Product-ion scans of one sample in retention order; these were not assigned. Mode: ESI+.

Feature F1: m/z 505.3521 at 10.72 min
peak 161.0567 / 70; peak 184.8903 / 72; peak 193.0858 / 86; peak 226.0929 / 84; peak 234.9069 / 74; peak 256.3028 / 82; peak 278.0459 / 70; peak 320.8653 / 64; peak 335.2504 / 72; peak 339.2783 / 76; peak 361.3133 / 86; peak 370.3234 / 66; peak 388.8460 / 127; peak 395.2024 / 88; peak 400.4185 / 74; peak 420.9552 / 76; peak 443.3077 / 90; peak 483.1846 / 78; peak 491.3343 / 86; peak 502.3755 / 97; peak 502.4230 / 115; peak 503.3244 / 80; peak 503.3830 / 94; peak 503.4179 / 207; peak 505.3500 / 999

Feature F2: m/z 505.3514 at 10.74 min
peak 90.9823 / 33; peak 112.0775 / 38; peak 160.9711 / 29; peak 163.1119 / 30; peak 194.0889 / 29; peak 204.9823 / 29; peak 213.0387 / 29; peak 242.8590 / 31; peak 256.2993 / 32; peak 263.1316 / 30; peak 270.3183 / 67; peak 298.3156 / 36; peak 309.1409 / 31; peak 327.9841 / 31; peak 350.2753 / 33; peak 370.3302 / 43; peak 371.3323 / 31; peak 375.3433 / 32; peak 381.6704 / 46; peak 383.6755 / 32; peak 395.3584 / 29; peak 421.2990 / 31; peak 447.3815 / 34; peak 459.2135 / 28; peak 460.2591 / 29; peak 470.4517 / 29; peak 485.8140 / 30; peak 486.4240 / 32; peak 502.4092 / 85; peak 503.2352 / 51; peak 503.2922 / 32; peak 503.3483 / 34; peak 503.4122 / 64; peak 503.5278 / 43; peak 503.8055 / 33; peak 505.3523 / 999

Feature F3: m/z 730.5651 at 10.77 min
peak 135.0459 / 64; peak 146.1162 / 60; peak 161.1048 / 66; peak 174.0283 / 59; peak 208.1143 / 58; peak 226.9465 / 66; peak 233.1899 / 58; peak 241.0910 / 58; peak 265.1337 / 110; peak 277.1476 / 65; peak 281.1446 / 58; peak 318.2444 / 95; peak 337.1650 / 63; peak 360.2438 / 58; peak 362.9267 / 86; peak 372.2455 / 59; peak 446.3180 / 59; peak 447.3655 / 71; peak 458.8380 / 68; peak 494.5670 / 117; peak 524.8288 / 85; peak 525.8295 / 78; peak 528.4219 / 58; peak 593.8213 / 64; peak 628.4511 / 213; peak 629.4481 / 92; peak 630.4603 / 94; peak 663.5060 / 99; peak 685.4321 / 103; peak 714.5774 / 66; peak 726.4676 / 60; peak 726.5612 / 197; peak 727.4758 / 75; peak 727.5777 / 115; peak 728.5713 / 137; peak 730.5599 / 999

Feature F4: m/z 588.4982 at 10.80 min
peak 141.1254 / 773; peak 145.0253 / 773; peak 153.1003 / 854; peak 159.1438 / 757; peak 184.9335 / 999; peak 188.1228 / 741; peak 191.1793 / 645; peak 203.1603 / 612; peak 217.1654 / 580; peak 227.0013 / 677; peak 229.2110 / 645; peak 247.2985 / 596; peak 252.1679 / 596; peak 261.1508 / 677; peak 263.2136 / 612; peak 264.2351 / 805; peak 267.2203 / 580; peak 285.2953 / 596; peak 301.3473 / 596; peak 306.2775 / 580; peak 334.4124 / 660; peak 350.2852 / 612; peak 356.3877 / 645; peak 383.4113 / 660; peak 419.3332 / 580; peak 443.4464 / 693; peak 445.2296 / 596; peak 450.9347 / 677; peak 453.4803 / 677; peak 456.9524 / 612; peak 488.4764 / 805; peak 567.6262 / 725; peak 585.5985 / 725; peak 586.4865 / 660; peak 586.5703 / 677; peak 586.7225 / 709

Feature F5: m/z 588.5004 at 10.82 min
peak 143.1485 / 865; peak 159.0307 / 749; peak 202.1716 / 672; peak 219.1967 / 846; peak 241.3051 / 769; peak 299.7379 / 807; peak 310.2755 / 903; peak 321.2699 / 672; peak 329.3305 / 807; peak 331.3784 / 672; peak 360.4430 / 807; peak 370.9859 / 730; peak 404.4743 / 980; peak 405.0350 / 903; peak 455.0830 / 711; peak 523.6281 / 999; peak 558.7255 / 672; peak 566.7158 / 672; peak 568.7032 / 672; peak 570.7371 / 538; peak 585.5900 / 922; peak 585.6914 / 500; peak 586.7117 / 788; peak 586.9204 / 711

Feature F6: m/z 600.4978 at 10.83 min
peak 108.1358 / 575; peak 135.1394 / 698; peak 159.0384 / 493; peak 163.0762 / 547; peak 167.1460 / 712; peak 181.1670 / 479; peak 182.1383 / 479; peak 192.1871 / 520; peak 227.0572 / 999; peak 228.2574 / 507; peak 251.2330 / 493; peak 345.3665 / 507; peak 347.4191 / 534; peak 363.0881 / 822; peak 364.1617 / 479; peak 389.4661 / 493; peak 401.0782 / 534; peak 469.5634 / 507; peak 474.5750 / 862; peak 507.6016 / 507; peak 530.7154 / 630; peak 531.6790 / 520; peak 532.6112 / 547; peak 533.6178 / 657; peak 534.0686 / 698; peak 540.6724 / 493; peak 543.6251 / 589; peak 565.1293 / 547; peak 567.1376 / 561; peak 583.7499 / 575; peak 585.7192 / 520; peak 597.7109 / 602; peak 597.7880 / 602; peak 598.6713 / 602; peak 598.7153 / 726; peak 598.7735 / 534

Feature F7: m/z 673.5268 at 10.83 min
peak 143.1509 / 287; peak 161.1120 / 276; peak 179.1896 / 218; peak 227.0525 / 213; peak 263.2439 / 191; peak 290.0397 / 191; peak 293.3036 / 186; peak 305.3821 / 229; peak 333.0766 / 218; peak 337.0784 / 159; peak 351.3597 / 234; peak 399.4413 / 213; peak 405.4437 / 191; peak 436.5015 / 207; peak 465.4613 / 239; peak 474.0519 / 223; peak 527.5740 / 186; peak 535.7076 / 282; peak 603.7397 / 191; peak 606.7922 / 186; peak 611.7735 / 245; peak 612.7499 / 245; peak 613.7621 / 260; peak 617.8068 / 202; peak 628.8055 / 218; peak 633.2513 / 207; peak 641.7358 / 250; peak 652.7310 / 340; peak 658.8025 / 165; peak 660.8766 / 159; peak 670.7773 / 165; peak 670.8183 / 250; peak 670.8424 / 181; peak 671.7906 / 999

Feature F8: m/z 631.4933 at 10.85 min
peak 125.1014 / 303; peak 134.1226 / 297; peak 159.0368 / 593; peak 180.0802 / 315; peak 211.1903 / 430; peak 227.0562 / 920; peak 235.2844 / 291; peak 253.2558 / 266; peak 281.2942 / 309; peak 295.3088 / 315; peak 296.3246 / 309; peak 316.3637 / 284; peak 325.3748 / 357; peak 334.2539 / 284; peak 363.0916 / 999; peak 375.3728 / 309; peak 388.4324 / 272; peak 431.1065 / 454; peak 460.5416 / 351; peak 499.1301 / 260; peak 503.5921 / 430; peak 525.0332 / 345; peak 542.6817 / 272; peak 543.6504 / 751; peak 564.7302 / 303; peak 600.6420 / 260; peak 602.7857 / 272; peak 605.6974 / 278; peak 613.7216 / 327; peak 614.7488 / 454; peak 614.7952 / 345; peak 615.7899 / 272; peak 628.7745 / 617; peak 629.1882 / 309; peak 629.5878 / 418; peak 629.7596 / 630

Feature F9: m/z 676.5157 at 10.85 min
peak 146.1385 / 131; peak 159.0311 / 128; peak 171.0909 / 136; peak 176.1983 / 139; peak 177.8538 / 111; peak 207.1778 / 102; peak 210.1542 / 105; peak 219.1810 / 116; peak 227.0549 / 145; peak 237.2121 / 125; peak 249.2200 / 102; peak 269.2851 / 99; peak 277.2289 / 148; peak 319.3415 / 131; peak 377.4430 / 108; peak 395.4001 / 119; peak 400.2881 / 131; peak 400.3200 / 114; peak 410.4808 / 128; peak 419.3980 / 116; peak 438.7075 / 116; peak 496.8130 / 170; peak 509.7239 / 116; peak 587.6617 / 116; peak 613.8430 / 102; peak 615.7285 / 139; peak 628.8437 / 150; peak 629.7026 / 116; peak 656.9218 / 142; peak 658.7831 / 105; peak 672.8027 / 162; peak 673.1288 / 148; peak 673.7177 / 108; peak 673.8232 / 999; peak 674.7309 / 116; peak 674.8330 / 494

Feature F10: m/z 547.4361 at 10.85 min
peak 142.1258 / 289; peak 145.1679 / 177; peak 187.2238 / 203; peak 193.0995 / 264; peak 195.2121 / 193; peak 205.2139 / 248; peak 227.0579 / 208; peak 235.1440 / 238; peak 286.2776 / 203; peak 295.3314 / 243; peak 305.2776 / 233; peak 318.3710 / 208; peak 351.3737 / 228; peak 413.1674 / 228; peak 477.5679 / 198; peak 479.6541 / 319; peak 505.7540 / 177; peak 506.0322 / 238; peak 517.4838 / 269; peak 527.4216 / 269; peak 528.7117 / 193; peak 529.6673 / 208; peak 542.3541 / 187; peak 544.6245 / 223; peak 544.6566 / 477; peak 544.7892 / 248; peak 545.6131 / 431; peak 545.6633 / 999; peak 545.7886 / 324

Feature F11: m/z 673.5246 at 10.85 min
peak 149.1890 / 213; peak 175.1877 / 207; peak 178.2071 / 207; peak 211.1481 / 218; peak 218.2124 / 207; peak 235.2417 / 235; peak 295.1090 / 240; peak 346.3911 / 202; peak 347.3773 / 273; peak 350.3929 / 207; peak 363.0974 / 213; peak 363.3861 / 207; peak 401.3204 / 213; peak 409.4006 / 224; peak 412.4676 / 284; peak 416.4430 / 218; peak 499.1320 / 213; peak 523.6383 / 360; peak 541.1385 / 257; peak 542.6214 / 224; peak 559.6696 / 218; peak 574.7230 / 262; peak 577.0639 / 207; peak 601.7500 / 202; peak 612.7337 / 207; peak 627.7360 / 229; peak 630.7222 / 207; peak 642.8742 / 218; peak 656.8690 / 224; peak 657.8638 / 207; peak 665.4383 / 306; peak 667.3307 / 213; peak 669.8427 / 207; peak 670.5797 / 218; peak 670.8345 / 207; peak 671.7867 / 999

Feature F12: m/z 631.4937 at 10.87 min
peak 135.1640 / 158; peak 159.0004 / 199; peak 225.1570 / 264; peak 227.0027 / 441; peak 302.2870 / 171; peak 309.3007 / 143; peak 335.1890 / 254; peak 363.0117 / 409; peak 403.4457 / 223; peak 419.4256 / 158; peak 431.0084 / 645; peak 458.9618 / 143; peak 461.4614 / 285; peak 462.4674 / 242; peak 479.4871 / 143; peak 483.4812 / 192; peak 491.4754 / 242; peak 492.5130 / 174; peak 494.4671 / 186; peak 499.4996 / 146; peak 503.4807 / 347; peak 505.4921 / 186; peak 543.5226 / 937; peak 543.6957 / 143; peak 544.5267 / 546; peak 545.5771 / 161; peak 585.5718 / 217; peak 599.4971 / 164; peak 613.6214 / 561; peak 614.6224 / 270; peak 615.6239 / 180; peak 628.5525 / 155; peak 628.6301 / 397; peak 628.6868 / 143; peak 629.4377 / 161; peak 629.6192 / 999

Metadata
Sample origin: Cyanobacteria
Acquired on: maXis
Preparation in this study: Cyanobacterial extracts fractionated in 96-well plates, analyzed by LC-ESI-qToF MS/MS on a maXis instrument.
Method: LC-ESI-qToF MS/MS, maXis
Project: Cyanobacteria
